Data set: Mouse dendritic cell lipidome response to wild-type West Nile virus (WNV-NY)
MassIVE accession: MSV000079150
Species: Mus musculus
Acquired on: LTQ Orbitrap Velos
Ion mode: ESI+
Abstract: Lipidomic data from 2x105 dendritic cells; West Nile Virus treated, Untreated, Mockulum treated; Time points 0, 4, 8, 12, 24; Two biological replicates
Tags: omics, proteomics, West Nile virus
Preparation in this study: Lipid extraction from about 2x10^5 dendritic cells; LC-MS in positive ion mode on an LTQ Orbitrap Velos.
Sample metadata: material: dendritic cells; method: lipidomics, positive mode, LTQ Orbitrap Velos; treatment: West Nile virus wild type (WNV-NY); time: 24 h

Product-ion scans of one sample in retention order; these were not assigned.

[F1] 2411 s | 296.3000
Large [above 10% of base peak]	240.248, 243.203, 247.209, 261.222, 279.238
Small [below 10%]	114.070, 128.083, 142.038, 149.112, 156.121, 163.123, 165.162, 170.145, 177.124, 184.168, 191.171, 198.200, 205.263, 212.187, 226.238

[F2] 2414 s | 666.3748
Large [above 10% of base peak]	335.180, 509.189, 565.253, 621.315
Small [below 10%]	223.054, 271.208, 279.117, 433.158, 453.127

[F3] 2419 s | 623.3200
Large [above 10% of base peak]	433.157, 434.160, 435.163, 623.322
Small [below 10%]	147.118, 148.121, 189.165, 190.168, 239.049, 240.053, 244.999, 246.003, 279.117, 295.112, 296.115, 321.030, 322.034, 377.094, 378.097, 379.100, 566.259

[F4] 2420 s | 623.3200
Large [above 10% of base peak]	336.151, 417.150, 433.139, 434.172, 435.137, 510.192, 511.197, 566.271, 567.247
Small [below 10%]	241.206, 242.113, 271.149, 272.194, 273.175, 279.059, 335.149, 337.157, 361.078, 377.064, 378.136, 454.143, 455.212

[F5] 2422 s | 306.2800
Large [above 10% of base peak]	151.017, 166.092, 222.195, 236.085, 249.090, 250.312, 261.087, 262.087, 270.326, 278.215, 288.304, 289.170, 298.245

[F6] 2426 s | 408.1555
Large [above 10% of base peak]	278.212, 296.103, 310.320, 312.245, 342.221, 348.178, 363.371, 374.127, 389.457, 390.414, 391.447
Small [below 10%]	179.218, 183.045, 183.945, 261.187, 277.190, 295.146, 308.343, 311.334, 322.380, 340.301, 344.325

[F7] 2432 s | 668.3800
Large [above 10% of base peak]	280.119, 434.160, 435.163, 454.129, 455.133, 510.192, 511.195, 622.318, 623.322
Small [below 10%]	216.147, 223.053, 224.056, 271.207, 272.210, 273.214, 279.116, 281.122, 336.183, 433.157, 453.125, 509.186, 567.259

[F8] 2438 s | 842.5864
Large [above 10% of base peak]	311.297, 409.113, 497.055, 572.453, 592.687, 611.596, 636.540, 665.536, 695.363, 708.182, 713.468, 752.390, 753.473, 757.473, 773.146, 779.656, 782.459, 784.219, 789.143, 808.154, 824.497, 825.452

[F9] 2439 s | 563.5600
Large [above 10% of base peak]	265.270, 282.292, 491.394, 533.344, 545.510, 546.449
Small [below 10%]	227.182, 280.305, 281.323, 284.335, 334.195, 336.334, 434.481, 445.398, 447.482, 473.686, 477.371, 500.716, 518.011, 518.662, 521.559, 547.118

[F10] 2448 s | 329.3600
Large [above 10% of base peak]	98.985, 174.994, 195.038, 268.266, 329.363
Small [below 10%]	176.991, 187.114, 251.004, 252.998, 268.953, 311.003

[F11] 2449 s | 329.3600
Large [above 10% of base peak]	175.058, 251.055, 252.944, 311.215
Small [below 10%]	177.094, 189.208, 254.043, 268.330, 269.278, 312.304

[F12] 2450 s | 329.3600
Large [above 10% of base peak]	250.984, 252.953, 268.324, 311.177, 312.201
Small [below 10%]	175.013, 176.948, 253.960, 269.126

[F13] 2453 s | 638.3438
Large [above 10% of base peak]	353.190, 354.194, 393.089, 526.186, 581.238, 582.246
Small [below 10%]	165.033, 297.127, 337.025, 394.094, 525.179, 582.329

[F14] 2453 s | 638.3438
Large [above 10% of base peak]	581.329, 582.317, 621.388
Small [below 10%]	353.245, 354.271, 583.253

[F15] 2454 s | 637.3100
Large [above 10% of base peak]	337.027, 353.191, 393.090, 525.182, 581.244
Small [below 10%]	147.118, 165.033, 241.065, 297.128, 469.121

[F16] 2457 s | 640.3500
Large [above 10% of base peak]	583.330, 584.345, 622.607, 623.478
Small [below 10%]	315.259, 341.351, 355.217, 373.347, 433.391, 434.251, 528.435, 577.613, 582.480, 585.366, 605.451, 631.582

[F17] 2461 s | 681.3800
Large [above 10% of base peak]	546.844, 622.412, 663.368, 673.037
Small [below 10%]	221.139, 243.213, 310.146, 333.830, 355.796, 377.865, 398.389, 399.956, 425.377, 449.825, 466.236, 493.782, 508.662, 524.653, 621.730, 649.412, 664.615

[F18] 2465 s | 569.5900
Large [above 10% of base peak]	284.304, 285.283, 286.276
Small [below 10%]	513.344, 552.501

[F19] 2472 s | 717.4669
Large [above 10% of base peak]	644.470, 700.328
Small [below 10%]	191.154, 532.366, 643.767

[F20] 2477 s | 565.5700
Large [above 10% of base peak]	282.238, 284.250, 335.145, 509.186
Small [below 10%]	271.195, 279.198, 281.259, 309.306, 453.107, 510.016

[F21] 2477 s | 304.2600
Large [above 10% of base peak]	304.263
Small [below 10%]	91.054, 141.822, 171.134, 180.136, 258.807, 265.262, 284.298

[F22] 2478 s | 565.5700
Large [above 10% of base peak]	282.230, 284.263, 335.145, 509.210
Small [below 10%]	215.170, 241.215, 271.150, 279.053, 309.310, 453.184, 510.223

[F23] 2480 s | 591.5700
Large [above 10% of base peak]	282.283, 284.349, 294.195, 306.323, 307.347, 308.279, 309.322, 339.307, 392.911, 449.245, 450.190, 517.398, 531.390, 535.587, 555.468, 556.445, 561.418, 573.509, 574.580
Small [below 10%]	327.278, 533.520, 583.083

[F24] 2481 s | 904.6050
Large [above 10% of base peak]	311.260, 621.444
Small [below 10%]	553.467, 605.976, 619.061, 819.509, 887.695

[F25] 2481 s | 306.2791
Large [above 10% of base peak]	95.081, 135.178, 166.123, 175.070, 191.105, 195.001, 204.178, 213.146, 220.106, 221.111, 227.167, 278.268, 289.263

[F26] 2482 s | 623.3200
Large [above 10% of base peak]	433.158, 434.161, 623.322
Small [below 10%]	147.118, 148.121, 189.165, 190.168, 223.054, 239.050, 240.052, 244.999, 279.116, 295.112, 296.115, 321.031, 377.095, 378.098, 379.100, 435.163, 566.255

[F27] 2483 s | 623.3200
Large [above 10% of base peak]	377.158, 417.159, 433.170, 434.159, 435.153, 454.141, 510.221, 511.202, 566.309, 567.278
Small [below 10%]	272.231, 279.084, 295.145, 321.023, 336.182, 337.174, 351.186, 352.254, 378.149, 453.165, 455.260, 509.240

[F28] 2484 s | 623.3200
Large [above 10% of base peak]	378.035, 417.156, 433.179, 434.143, 435.149, 510.205, 511.232, 566.327, 567.297
Small [below 10%]	222.999, 238.999, 272.224, 279.182, 295.111, 296.060, 321.093, 351.260, 352.249, 377.062, 453.162, 454.147, 509.225

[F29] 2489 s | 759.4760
Large [above 10% of base peak]	184.092, 219.185, 281.139, 468.331, 504.096, 524.349, 629.863, 630.517, 640.405, 686.516, 703.593, 741.385, 742.438
Small [below 10%]	185.140, 217.161, 564.577, 574.441, 617.500, 645.800, 701.095, 724.731, 747.948

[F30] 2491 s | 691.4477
Large [above 10% of base peak]	377.117, 402.135, 407.149, 408.184, 631.546, 635.050, 673.460
Small [below 10%]	303.210, 346.375, 348.269, 364.352, 463.440, 520.596, 561.094, 567.399, 628.346, 638.807, 641.193, 648.076, 659.569, 674.372, 676.188

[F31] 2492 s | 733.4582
Large [above 10% of base peak]	184.075, 185.078, 191.144
Small [below 10%]	125.001, 135.082, 149.099

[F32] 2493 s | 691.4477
Large [above 10% of base peak]	312.217, 353.297, 407.217, 408.255, 514.795, 550.186, 606.365, 631.532, 632.991, 633.738, 669.223, 673.342, 674.221, 677.512, 682.860
Small [below 10%]	313.727, 318.052, 376.945, 546.487, 610.590, 629.509, 635.485

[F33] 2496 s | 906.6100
Large [above 10% of base peak]	622.482, 623.598
Small [below 10%]	489.517, 523.373, 619.775, 621.359, 635.847, 643.721, 747.840, 773.550, 774.777, 860.534, 863.646, 870.583, 879.471, 888.025, 889.771, 891.183

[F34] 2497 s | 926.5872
Large [above 10% of base peak]	291.359, 429.187, 552.355, 556.415, 599.278, 629.633, 642.603, 643.562, 765.519, 786.508, 866.372, 881.441, 908.759, 911.939
Small [below 10%]	340.154, 387.270, 627.701, 666.432, 697.282, 769.026, 868.691, 898.614

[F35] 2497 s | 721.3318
Large [above 10% of base peak]	173.098, 184.075, 201.092, 233.156, 279.116, 313.085, 335.180, 369.148, 471.173, 515.162, 577.182, 609.201, 633.241, 665.267, 689.313, 721.343
Small [below 10%]	191.143, 215.143, 233.120, 248.129, 271.209, 441.160

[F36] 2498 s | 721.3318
Large [above 10% of base peak]	369.138, 515.122, 609.195, 665.262
Small [below 10%]	592.389, 633.329, 689.201

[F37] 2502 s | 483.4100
Large [above 10% of base peak]	393.346, 411.338, 465.407
Small [below 10%]	339.264

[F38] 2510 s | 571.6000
Large [above 10% of base peak]	284.307, 285.252, 286.285, 287.273, 365.095, 514.922, 553.465
Small [below 10%]	271.100, 353.269, 355.433, 485.150, 508.504, 511.402, 516.267, 535.537, 554.467

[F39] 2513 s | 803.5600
Large [above 10% of base peak]	219.098, 220.114, 221.146, 730.439, 785.916, 786.563
Small [below 10%]	203.096, 204.184, 233.052, 386.852, 520.285, 560.852, 618.360, 662.128, 783.306, 785.104

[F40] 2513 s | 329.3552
Large [above 10% of base peak]	98.985, 195.038, 268.266
Small [below 10%]	116.969, 149.133, 174.994, 176.989, 244.932, 311.279

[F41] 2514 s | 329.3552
Large [above 10% of base peak]	174.995, 251.069, 252.965, 268.324, 311.232
Small [below 10%]	189.232, 252.133, 253.954, 254.980, 259.319, 273.173, 283.230, 312.168

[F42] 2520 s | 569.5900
Large [above 10% of base peak]	284.287, 285.295, 286.287

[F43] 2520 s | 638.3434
Large [above 10% of base peak]	526.187, 581.246, 582.250
Small [below 10%]	337.026, 393.090, 394.093, 525.182

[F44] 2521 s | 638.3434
Large [above 10% of base peak]	581.348, 582.312, 621.397
Small [below 10%]	526.236, 583.404, 629.359

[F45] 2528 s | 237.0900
Large [above 10% of base peak]	116.969, 134.980, 195.038
Small [below 10%]	152.990

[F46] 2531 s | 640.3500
Large [above 10% of base peak]	433.140, 434.285, 583.373, 584.426, 622.720, 623.459
Small [below 10%]	385.393, 387.390, 388.350, 446.198, 455.494, 470.217, 477.952, 496.853, 499.457, 532.998, 577.091, 581.413, 596.096, 605.653, 621.915, 632.520

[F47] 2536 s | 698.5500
Large [above 10% of base peak]	311.308, 642.413, 681.569
Small [below 10%]	452.209, 508.287, 680.594

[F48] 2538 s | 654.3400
Large [above 10% of base peak]	311.297, 329.099, 409.067, 410.069, 541.162, 542.165, 597.224, 598.228
Small [below 10%]	99.027, 330.103, 353.003, 486.102

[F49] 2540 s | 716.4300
Large [above 10% of base peak]	191.084, 207.133, 410.150, 548.222, 575.591, 604.340, 660.326, 698.462, 699.553
Small [below 10%]	150.980, 189.208, 285.213, 433.212, 466.096, 468.112, 508.300, 510.416, 535.739, 603.581, 661.043, 681.612, 704.766

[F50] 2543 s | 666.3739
Large [above 10% of base peak]	335.180, 509.189, 565.253, 621.315
Small [below 10%]	215.145, 223.054, 271.208, 279.117, 433.158, 453.126

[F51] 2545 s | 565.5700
Large [above 10% of base peak]	271.184, 282.284, 284.313, 335.152, 509.213
Small [below 10%]	215.124, 241.255, 279.171, 281.307, 309.364, 453.199, 510.140

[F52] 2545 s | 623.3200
Large [above 10% of base peak]	433.157, 434.161, 435.163, 623.322
Small [below 10%]	147.118, 148.121, 189.165, 190.168, 223.053, 239.049, 244.999, 246.002, 295.112, 296.115, 321.032, 322.035, 377.095, 378.097, 379.099, 566.256, 567.259

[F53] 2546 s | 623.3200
Large [above 10% of base peak]	377.055, 378.118, 417.144, 433.153, 434.145, 435.194, 454.136, 510.245, 511.215, 566.277, 567.299
Small [below 10%]	238.997, 271.192, 272.187, 273.196, 279.092, 321.069, 336.217, 337.165, 352.162, 361.087, 509.284

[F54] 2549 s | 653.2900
Large [above 10% of base peak]	329.100, 409.067, 541.162, 597.225, 653.289
Small [below 10%]	99.027, 147.118, 353.004, 385.163, 485.099

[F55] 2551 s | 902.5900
Large [above 10% of base peak]	311.376, 578.486, 603.624, 835.228, 839.584, 846.617, 867.437, 884.748, 885.876
Small [below 10%]	309.078, 433.408, 518.250, 555.607, 560.436, 575.636, 631.787, 761.134, 789.398, 790.995, 792.229, 817.385, 893.401

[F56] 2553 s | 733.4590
Large [above 10% of base peak]	184.068, 604.314, 675.404, 698.550, 715.573, 716.554
Small [below 10%]	195.036, 335.100, 430.015, 435.367, 614.352, 621.121, 649.569, 653.514, 659.650, 660.544, 661.518, 677.337, 678.323, 689.735, 705.858, 727.048

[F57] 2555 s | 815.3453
Large [above 10% of base peak]	117.056, 311.297, 312.300
Small [below 10%]	184.075, 195.038

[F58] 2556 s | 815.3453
Large [above 10% of base peak]	194.982, 311.288, 312.311, 797.419
Small [below 10%]	769.628, 770.687, 798.596

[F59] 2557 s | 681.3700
Large [above 10% of base peak]	311.319, 397.137, 398.222, 622.386, 636.466, 663.531
Small [below 10%]	393.230, 485.389, 497.200, 539.348, 546.952, 597.609, 621.349, 637.318, 645.268, 649.634, 672.975

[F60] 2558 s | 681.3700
Large [above 10% of base peak]	311.328, 397.302, 398.381, 622.471, 636.473, 663.731
Small [below 10%]	194.996, 355.408, 414.954, 425.357, 443.347, 445.194, 475.282, 605.750, 621.470, 625.571, 629.933, 635.100, 637.541, 646.528, 664.584, 673.032
